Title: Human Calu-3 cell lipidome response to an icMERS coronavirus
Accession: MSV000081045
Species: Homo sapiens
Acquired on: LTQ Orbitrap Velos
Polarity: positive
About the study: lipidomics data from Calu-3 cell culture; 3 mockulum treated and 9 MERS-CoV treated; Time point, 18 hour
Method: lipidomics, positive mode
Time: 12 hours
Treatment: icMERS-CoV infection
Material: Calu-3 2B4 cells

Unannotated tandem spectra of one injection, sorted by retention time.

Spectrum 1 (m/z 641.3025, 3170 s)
249.2660 / 49 | 267.1968 / 711 |
339.9984 / 320 | 622.1929 / 42 |
623.4751 / 198 | 624.2999 / 999

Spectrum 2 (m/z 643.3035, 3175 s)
267.1940 / 275 | 268.2209 / 97 |
269.3018 / 184 | 340.0416 / 63 |
341.0275 / 66 | 342.0681 / 143 |
626.2065 / 999

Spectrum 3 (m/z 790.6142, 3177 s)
183.9776 / 999 | 524.3258 / 114 |
591.6035 / 167 | 605.6351 / 509 |
649.5750 / 378 | 692.5497 / 122 |
729.6290 / 47 | 730.6057 / 476 |
731.6147 / 275 | 732.6559 / 771

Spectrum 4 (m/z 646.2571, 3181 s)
185.0925 / 127 | 249.2543 / 140 |
252.1407 / 122 | 268.1917 / 264 |
383.1911 / 122 | 458.7206 / 120 |
556.7784 / 142 | 590.3840 / 299 |
627.7703 / 305 | 628.7004 / 999

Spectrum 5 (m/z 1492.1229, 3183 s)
732.6740 / 748 | 733.6729 / 901 |
734.7049 / 213 | 746.7488 / 101 |
747.6877 / 127 | 758.6772 / 775 |
759.6732 / 999 | 760.6754 / 306 |
772.6776 / 107 | 773.6772 / 174

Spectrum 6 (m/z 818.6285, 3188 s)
184.0654 / 227 | 606.6711 / 119 |
607.8143 / 443 | 633.7945 / 633 |
635.6813 / 123 | 649.6384 / 118 |
759.5339 / 999 | 760.6848 / 598 |
780.7368 / 86 | 800.7132 / 96

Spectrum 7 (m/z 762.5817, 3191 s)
184.0733 / 999 | 185.0768 / 187 |
186.0777 / 163 | 187.0810 / 31

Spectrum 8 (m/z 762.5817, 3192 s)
183.9747 / 999 | 184.9544 / 246 |
185.9738 / 206 | 186.9321 / 42 |
577.5276 / 104 | 703.5806 / 43

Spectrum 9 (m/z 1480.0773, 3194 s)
720.7041 / 713 | 721.6187 / 762 |
722.7653 / 792 | 723.6423 / 304 |
758.6500 / 509 | 759.7389 / 871 |
760.6857 / 999 | 761.5682 / 378 |
773.7211 / 169 | 774.7485 / 135

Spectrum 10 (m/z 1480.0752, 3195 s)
720.6292 / 616 | 721.6743 / 904 |
722.7429 / 351 | 734.6580 / 92 |
735.7499 / 204 | 758.7108 / 783 |
759.7279 / 999 | 760.6744 / 443 |
772.7975 / 98 | 942.8231 / 105

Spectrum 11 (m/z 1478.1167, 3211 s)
720.6137 / 871 | 734.6733 / 118 |
746.7513 / 34 | 758.6504 / 999 |
772.6454 / 149 | 903.7140 / 54 |
941.7832 / 49 | 1419.2030 / 47

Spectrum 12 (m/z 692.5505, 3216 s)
184.0735 / 999 | 185.0770 / 200 |
186.0778 / 73 | 692.5543 / 115

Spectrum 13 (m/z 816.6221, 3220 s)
184.0323 / 106 | 605.7057 / 351 |
629.7392 / 46 | 630.8514 / 62 |
631.7108 / 999 | 675.6007 / 167 |
718.6295 / 75 | 756.7811 / 37 |
757.6425 / 158 | 758.8021 / 199

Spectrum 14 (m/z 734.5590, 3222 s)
184.0323 / 999 | 185.0209 / 285 |
186.0346 / 105

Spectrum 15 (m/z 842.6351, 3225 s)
183.9867 / 663 | 655.6479 / 135 |
656.6818 / 184 | 657.6529 / 999 |
783.6553 / 81 | 784.7064 / 459 |
825.5869 / 32

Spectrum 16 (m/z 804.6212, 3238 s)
146.9818 / 149 | 184.0733 / 999 |
198.0889 / 37 | 265.2527 / 48 |
599.5019 / 80 | 605.5503 / 685 |
621.4854 / 572 | 649.5197 / 264 |
744.5045 / 45 | 745.4785 / 223

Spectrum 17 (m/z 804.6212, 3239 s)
183.9607 / 39 | 605.6099 / 999 |
621.5526 / 55 | 649.5884 / 269 |
744.6952 / 33 | 745.5737 / 272 |
746.6175 / 390

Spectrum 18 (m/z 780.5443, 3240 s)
124.9999 / 34 | 146.9819 / 292 |
184.0734 / 999 | 575.5038 / 146 |
597.4853 / 255 | 721.4778 / 47

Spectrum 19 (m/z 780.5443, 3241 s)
184.0089 / 144 | 597.5939 / 193 |
721.5667 / 999 | 722.2615 / 30

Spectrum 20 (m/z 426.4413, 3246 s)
259.3079 / 313 | 298.3580 / 144 |
329.3248 / 112 | 367.3719 / 207 |
368.3838 / 106 | 370.4578 / 226 |
384.3776 / 225 | 390.4707 / 226 |
391.4667 / 180 | 409.4629 / 999

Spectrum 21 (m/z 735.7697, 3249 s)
93.0696 / 50 | 95.0853 / 50 |
184.0735 / 386 | 185.0774 / 55 |
350.2458 / 58 | 361.2734 / 247 |
368.3889 / 999 | 369.3920 / 929 |
376.2613 / 96 | 387.2892 / 401

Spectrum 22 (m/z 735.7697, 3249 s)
350.2874 / 141 | 361.3447 / 71 |
369.4438 / 999 | 370.0681 / 31 |
376.3096 / 270 | 387.3577 / 84 |
718.6679 / 66

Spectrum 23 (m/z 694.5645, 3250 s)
184.0734 / 999 | 185.0770 / 257 |
186.0777 / 120

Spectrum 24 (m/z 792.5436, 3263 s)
184.0379 / 280 | 606.6845 / 52 |
607.6921 / 151 | 651.6653 / 999

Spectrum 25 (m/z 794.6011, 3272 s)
184.0208 / 999 | 184.9879 / 179 |
611.6182 / 114 | 735.5936 / 554

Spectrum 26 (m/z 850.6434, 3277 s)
262.0628 / 73 | 651.5617 / 999 |
665.7219 / 111 | 729.5580 / 80 |
749.6819 / 90 | 752.6783 / 55 |
768.6960 / 630 | 791.6344 / 92 |
792.6945 / 82 | 832.6392 / 131

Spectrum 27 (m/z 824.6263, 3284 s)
184.1390 / 234 | 464.4151 / 260 |
625.6756 / 308 | 639.7189 / 675 |
641.5242 / 62 | 726.8864 / 59 |
742.7104 / 159 | 765.8004 / 165 |
766.7155 / 999 | 806.5336 / 136

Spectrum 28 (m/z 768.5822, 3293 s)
184.0385 / 999 | 185.0144 / 199 |
186.0445 / 47 | 526.4097 / 37 |
527.4472 / 78 | 627.6714 / 55 |
709.6354 / 136

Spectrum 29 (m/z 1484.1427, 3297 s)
716.6849 / 45 | 717.6823 / 60 |
718.6622 / 999 | 732.7202 / 76 |
766.6621 / 757 | 767.6686 / 79 |
780.6853 / 132 | 792.6639 / 49 |
949.7533 / 88 | 1425.1469 / 49

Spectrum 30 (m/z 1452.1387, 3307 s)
716.6913 / 43 | 717.9036 / 91 |
718.6941 / 999 | 732.7156 / 118 |
734.6576 / 696 | 735.6714 / 55 |
748.6763 / 159 | 901.7568 / 36 |
917.6866 / 89 | 1393.1808 / 55

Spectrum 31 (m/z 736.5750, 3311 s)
184.0466 / 999 | 185.0408 / 292 |
186.0411 / 107

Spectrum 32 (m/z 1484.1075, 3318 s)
599.7017 / 88 | 718.8342 / 425 |
726.7133 / 88 | 742.6975 / 201 |
744.8542 / 779 | 757.0082 / 114 |
768.7886 / 999 | 782.6616 / 84 |
925.7942 / 94 | 951.8945 / 179

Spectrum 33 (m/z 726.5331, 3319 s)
361.3284 / 204 | 362.3393 / 330 |
363.3549 / 161 | 364.3309 / 858 |
365.3245 / 999 | 366.3222 / 351 |
601.6021 / 33 | 707.6295 / 257 |
708.6672 / 290

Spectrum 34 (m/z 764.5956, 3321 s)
124.9999 / 34 | 184.0736 / 999 |
185.0771 / 433 | 186.0779 / 413 |
187.0815 / 83

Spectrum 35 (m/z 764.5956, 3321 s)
184.0470 / 999 | 185.0437 / 493 |
186.0529 / 464 | 187.0636 / 114 |
705.6389 / 65

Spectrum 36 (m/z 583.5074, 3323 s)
203.1686 / 74 | 267.2503 / 70 |
269.2469 / 186 | 279.2873 / 999 |
285.2271 / 173 | 287.2620 / 70 |
491.5678 / 161 | 509.5954 / 63 |
527.5097 / 82 | 565.6357 / 342

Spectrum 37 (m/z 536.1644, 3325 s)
147.0658 / 126 | 149.0450 / 504 |
221.0846 / 132 | 281.0514 / 999 |
299.0621 / 792 | 326.9662 / 117 |
341.0182 / 159 | 344.9769 / 186 |
359.0290 / 121 | 415.0373 / 538

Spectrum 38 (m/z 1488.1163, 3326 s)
728.8843 / 201 | 743.7682 / 110 |
744.7297 / 999 | 745.8602 / 217 |
746.7902 / 89 | 756.7231 / 73 |
760.7415 / 88 | 771.0297 / 98 |
782.8229 / 362 | 927.9110 / 142

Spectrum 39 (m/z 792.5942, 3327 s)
184.0164 / 677 | 504.4266 / 74 |
552.4346 / 41 | 605.6766 / 37 |
606.6553 / 116 | 607.6585 / 227 |
651.6074 / 999 | 663.7922 / 49 |
732.6404 / 64 | 733.6053 / 55

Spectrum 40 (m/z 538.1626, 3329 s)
149.0449 / 808 | 151.0417 / 250 |
281.0513 / 836 | 282.0519 / 395 |
283.0485 / 999 | 299.0620 / 646 |
300.0624 / 337 | 301.0591 / 772 |
346.9744 / 245 | 417.0354 / 914

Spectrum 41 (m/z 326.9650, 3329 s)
98.9842 / 6 | 311.9409 / 9 |
326.9659 / 999

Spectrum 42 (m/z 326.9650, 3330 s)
95.0259 / 106 | 151.0135 / 113 |
174.9959 / 179 | 181.1104 / 72 |
229.2199 / 98 | 250.9473 / 999 |
265.9726 / 120 | 267.2245 / 184 |
308.2524 / 100 | 309.2885 / 434

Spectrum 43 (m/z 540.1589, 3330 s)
149.0450 / 594 | 151.0417 / 364 |
281.0517 / 268 | 283.0486 / 999 |
284.0489 / 335 | 285.0459 / 379 |
301.0593 / 750 | 303.0567 / 355 |
417.0354 / 266 | 419.0331 / 738

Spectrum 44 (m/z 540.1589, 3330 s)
283.0389 / 113 | 284.0504 / 40 |
285.0523 / 53 | 301.0906 / 32 |
506.2336 / 37 | 507.1603 / 415 |
522.2360 / 79 | 523.1788 / 999

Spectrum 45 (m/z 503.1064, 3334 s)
147.0658 / 249 | 149.0450 / 999 |
221.0846 / 245 | 281.0514 / 813 |
299.0621 / 644 | 326.9662 / 282 |
341.0180 / 196 | 344.9769 / 407 |
359.0289 / 147 | 415.0374 / 357

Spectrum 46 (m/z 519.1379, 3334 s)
147.0662 / 124 | 149.0449 / 605 |
221.0846 / 146 | 281.0514 / 999 |
299.0620 / 715 | 326.9674 / 148 |
341.0181 / 164 | 344.9773 / 253 |
359.0268 / 71 | 415.0360 / 192

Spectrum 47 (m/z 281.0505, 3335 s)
123.1428 / 47 | 124.1540 / 40 |
165.1306 / 48 | 190.2266 / 41 |
245.2111 / 450 | 246.3049 / 210 |
263.2259 / 999 | 264.2310 / 660 |
265.0491 / 66 | 267.0431 / 135

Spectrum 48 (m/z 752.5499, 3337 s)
364.2961 / 759 | 365.2731 / 999 |
366.2704 / 481 | 387.3086 / 255 |
388.3132 / 495 | 389.3252 / 391 |
390.3089 / 334 | 391.3013 / 539 |
392.3042 / 301 | 734.6385 / 521

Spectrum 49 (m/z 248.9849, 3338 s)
106.8485 / 11 | 161.0962 / 23 |
223.0267 / 46 | 238.9675 / 39 |
239.9643 / 14 | 248.9886 / 999

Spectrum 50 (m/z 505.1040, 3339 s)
221.0443 / 154 | 223.1570 / 106 |
281.0538 / 676 | 282.0632 / 359 |
283.0509 / 999 | 299.0586 / 241 |
300.0892 / 114 | 301.0208 / 298 |
343.1595 / 164 | 417.1132 / 619

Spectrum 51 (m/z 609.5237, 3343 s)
269.2463 / 95 | 277.2917 / 59 |
279.2862 / 999 | 287.2710 / 66 |
311.2728 / 82 | 327.3484 / 50 |
355.1550 / 91 | 535.6084 / 79 |
573.7040 / 50 | 591.6624 / 306

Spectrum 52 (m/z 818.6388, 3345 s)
184.0353 / 999 | 506.5509 / 59 |
552.4877 / 47 | 633.6616 / 253 |
635.6902 / 66 | 677.7491 / 92 |
758.7256 / 53 | 759.6451 / 275 |
760.7057 / 957 | 801.7794 / 42

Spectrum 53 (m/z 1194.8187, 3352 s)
676.4038 / 370 | 729.3947 / 559 |
730.3132 / 792 | 731.4811 / 427 |
732.5137 / 710 | 785.2601 / 708 |
786.3457 / 984 | 841.3809 / 641 |
842.4366 / 999 | 898.4268 / 577

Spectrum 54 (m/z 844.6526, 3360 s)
184.0461 / 119 | 657.7321 / 38 |
659.7964 / 198 | 661.7457 / 32 |
703.7098 / 54 | 784.8887 / 179 |
785.6286 / 796 | 786.6903 / 999 |
826.6212 / 50

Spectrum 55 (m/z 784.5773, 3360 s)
146.9819 / 999 | 184.0734 / 724 |
578.5228 / 303 | 579.5253 / 241 |
599.5023 / 136 | 600.5044 / 673 |
601.5074 / 570 | 724.4969 / 460 |
725.4999 / 523 | 784.5751 / 385

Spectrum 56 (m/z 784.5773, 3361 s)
184.0166 / 82 | 600.6276 / 165 |
601.6157 / 62 | 723.7486 / 113 |
724.6348 / 999 | 725.5630 / 373

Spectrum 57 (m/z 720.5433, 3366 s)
184.0734 / 999 | 185.0770 / 170 |
186.0778 / 45 | 579.5257 / 128

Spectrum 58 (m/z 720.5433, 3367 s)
184.0241 / 145 | 577.6530 / 114 |
578.6913 / 299 | 579.6136 / 999 |
580.2552 / 33

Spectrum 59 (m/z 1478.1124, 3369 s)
692.7775 / 245 | 718.6674 / 999 |
719.7402 / 721 | 733.8091 / 129 |
760.7664 / 733 | 761.7111 / 395 |
774.6021 / 239 | 775.7124 / 149 |
786.7125 / 125 | 943.8328 / 136

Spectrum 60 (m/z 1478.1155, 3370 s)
692.7400 / 135 | 717.7865 / 75 |
718.7789 / 999 | 732.7839 / 120 |
744.8003 / 76 | 760.7408 / 630 |
774.8463 / 101 | 786.6633 / 183 |
943.9050 / 126 | 1419.2936 / 118
